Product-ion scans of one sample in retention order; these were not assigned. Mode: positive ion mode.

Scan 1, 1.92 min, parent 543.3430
{"mass": [59.0614, 236.0257, 265.1096, 422.2961, 483.1841, 485.2852, 487.1572, 526.1843, 543.3393],
 "ab": [150, 32, 46, 29, 31, 47, 117, 16, 1000]}

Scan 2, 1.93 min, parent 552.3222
{"mass": [88.1129, 104.1058, 119.0874, 235.1364, 309.1522, 367.3201, 476.2359, 508.1717, 535.2560, 552.3290],
 "ab": [302, 22, 24, 33, 29, 21, 53, 37, 13, 1000]}

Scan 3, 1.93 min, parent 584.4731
{"mass": [229.2181, 273.2438, 306.2987, 317.2661, 375.3105, 433.3574, 526.3313, 566.4896, 567.4499, 584.4714],
 "ab": [66, 37, 26, 36, 28, 31, 40, 51, 144, 1000]}

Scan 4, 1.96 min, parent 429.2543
{"mass": [59.0618, 189.0140, 210.2042, 271.1609, 301.1411, 317.1411, 325.0328, 383.3445, 412.3170, 429.2596],
 "ab": [23, 22, 13, 15, 61, 23, 12, 26, 32, 1000]}

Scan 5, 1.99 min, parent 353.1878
{"mass": [83.0498, 301.2873, 319.2984, 335.2947, 336.3222, 353.1870],
 "ab": [79, 60, 192, 40, 1000, 860]}

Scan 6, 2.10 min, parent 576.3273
{"mass": [88.1131, 119.0854, 133.0655, 263.1260, 307.1145, 397.2000, 411.1808, 531.2742, 559.3535, 576.3284],
 "ab": [70, 115, 33, 59, 18, 50, 23, 364, 16, 1000]}

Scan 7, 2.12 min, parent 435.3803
{"mass": [59.0624, 227.1784, 379.0967, 379.1099, 399.3098, 400.3287, 417.3383, 418.3325, 418.3534, 435.3813],
 "ab": [225, 56, 84, 60, 62, 136, 114, 38, 133, 1000]}

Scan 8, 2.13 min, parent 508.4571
{"mass": [88.1129, 322.0324, 323.0289, 377.0809, 378.0904, 379.1013, 434.1600, 435.1588, 491.2238, 508.4571],
 "ab": [226, 116, 145, 66, 238, 412, 153, 553, 1000, 812]}

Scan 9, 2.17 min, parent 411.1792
{"mass": [59.0628, 133.0634, 208.1626, 215.1100, 296.1861, 309.9657, 310.1856, 393.3826, 394.2635, 411.1799],
 "ab": [104, 448, 130, 62, 179, 75, 149, 126, 84, 1000]}

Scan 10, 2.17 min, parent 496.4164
{"mass": [89.0605, 184.0725, 229.2178, 283.1686, 283.1803, 287.2569, 455.3125, 479.3840, 479.4031, 496.4178],
 "ab": [52, 65, 144, 71, 51, 128, 103, 215, 156, 1000]}

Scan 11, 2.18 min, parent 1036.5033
{"mass": [119.0845, 506.3653, 531.2738, 548.2996, 1036.5117],
 "ab": [42, 50, 1000, 468, 589]}

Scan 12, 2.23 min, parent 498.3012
{"mass": [372.9821, 377.2007, 378.2049, 397.1954, 438.1255, 438.2023, 452.2975, 457.3219, 480.2956, 498.3033],
 "ab": [35, 29, 89, 32, 34, 39, 332, 71, 236, 1000]}

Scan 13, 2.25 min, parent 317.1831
{"mass": [60.0472, 86.0919, 256.9594, 269.2976, 275.1547, 282.2659, 299.3139, 300.1533, 300.2617, 317.1844],
 "ab": [30, 25, 30, 34, 32, 33, 155, 20, 28, 1000]}

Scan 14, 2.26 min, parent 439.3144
{"mass": [89.0616, 133.0853, 239.1463, 240.1492, 296.2980, 335.1865, 357.2148, 379.2014, 422.3565, 439.3174],
 "ab": [33, 28, 85, 56, 25, 59, 30, 24, 213, 1000]}

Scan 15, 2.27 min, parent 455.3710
{"mass": [240.2311, 295.1942, 354.2316, 395.2380, 395.2879, 413.2675, 414.2687, 431.2920, 437.3057, 455.3683],
 "ab": [1000, 270, 237, 55, 44, 98, 553, 184, 63, 934]}

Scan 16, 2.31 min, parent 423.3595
{"mass": [59.0662, 119.0884, 205.1570, 283.2472, 363.2152, 387.3783, 405.3143, 406.2958, 406.3114, 423.3550],
 "ab": [22, 29, 34, 51, 36, 53, 60, 37, 26, 1000]}

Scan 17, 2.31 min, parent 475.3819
{"mass": [59.0621, 295.1948, 313.2058, 355.2158, 415.2369, 415.2721, 440.3276, 458.3339, 475.3860],
 "ab": [41, 1000, 57, 575, 71, 47, 60, 98, 314]}

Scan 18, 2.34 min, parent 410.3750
{"mass": [59.0629, 86.0988, 132.1391, 149.0263, 150.0273, 151.0305, 364.2941, 369.1932, 393.2896, 410.3757],
 "ab": [266, 16, 69, 70, 86, 32, 17, 25, 56, 1000]}

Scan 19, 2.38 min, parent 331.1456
{"mass": [91.0546, 149.0228, 150.0270, 220.1253, 235.1471, 236.1226, 251.1373, 313.2827, 314.1472, 331.1452],
 "ab": [100, 201, 78, 465, 569, 75, 71, 79, 231, 1000]}

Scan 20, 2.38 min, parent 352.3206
{"mass": [74.0978, 95.0820, 109.1001, 149.0259, 149.1306, 265.2265, 317.2758, 335.2266, 335.2963, 352.3232],
 "ab": [166, 49, 65, 73, 49, 63, 40, 57, 481, 1000]}

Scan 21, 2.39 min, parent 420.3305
{"mass": [133.1023, 171.1358, 249.2253, 313.0022, 325.0308, 337.1880, 385.3006, 385.3460, 403.3151, 420.3327],
 "ab": [81, 559, 55, 73, 48, 65, 151, 1000, 286, 605]}

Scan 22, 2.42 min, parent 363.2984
{"mass": [59.0644, 139.0446, 149.0244, 247.1334, 251.0482, 321.2136, 322.2064, 322.2226, 328.2563, 363.3006],
 "ab": [368, 49, 102, 115, 182, 75, 113, 113, 95, 1000]}

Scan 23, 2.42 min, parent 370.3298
{"mass": [88.0799, 106.0858, 309.2837, 311.1948, 329.2492, 352.3304, 353.1396, 353.2572, 353.3293, 370.3249],
 "ab": [50, 161, 203, 47, 48, 50, 50, 68, 37, 1000]}

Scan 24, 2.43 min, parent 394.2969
{"mass": [133.0841, 149.0228, 150.0267, 151.0267, 169.0359, 195.1230, 359.2960, 359.3133, 377.3326, 394.2986],
 "ab": [34, 29, 33, 52, 19, 131, 25, 17, 145, 1000]}

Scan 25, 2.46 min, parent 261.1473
{"mass": [98.9763, 99.9796, 140.0013, 141.0009, 158.9891, 159.0062, 201.0215],
 "ab": [1000, 163, 276, 166, 235, 118, 132]}

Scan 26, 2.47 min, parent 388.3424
{"mass": [101.0604, 111.0434, 129.0539, 147.0663, 241.1793, 259.1886, 328.2294, 371.2167, 371.3120],
 "ab": [78, 123, 421, 125, 169, 180, 156, 41, 1000]}

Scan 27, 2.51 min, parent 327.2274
{"mass": [98.9843, 153.0734, 215.0250, 250.9944, 251.0470, 309.2426, 309.3022, 310.2307, 310.2756, 327.2263],
 "ab": [42, 13, 30, 30, 15, 12, 12, 19, 24, 1000]}

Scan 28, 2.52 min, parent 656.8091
{"mass": [525.1761, 527.1839, 581.2396, 582.2422, 583.2452, 637.3016, 639.3082, 640.3093, 654.3277, 656.8049],
 "ab": [52, 83, 172, 105, 371, 487, 1000, 113, 75, 188]}

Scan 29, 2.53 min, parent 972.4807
{"mass": [581.2411, 637.3030, 638.3095, 654.3290, 972.4772],
 "ab": [200, 1000, 120, 388, 278]}

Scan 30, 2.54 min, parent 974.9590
{"mass": [581.2399, 637.3034, 638.3059, 639.3104, 654.3269, 659.2849, 660.2924, 974.9575],
 "ab": [141, 1000, 132, 60, 189, 707, 46, 680]}

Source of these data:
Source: Homo sapiens
Medium: delipidated serum DMEM
Time: 24 hours
Genotype: LOC antisense knockdown
Treatment: BSA-oleic acid
Method: positive mode QTOF
Dose: 200 uM
Strain: HuH-7_Lok
Material: cells
Data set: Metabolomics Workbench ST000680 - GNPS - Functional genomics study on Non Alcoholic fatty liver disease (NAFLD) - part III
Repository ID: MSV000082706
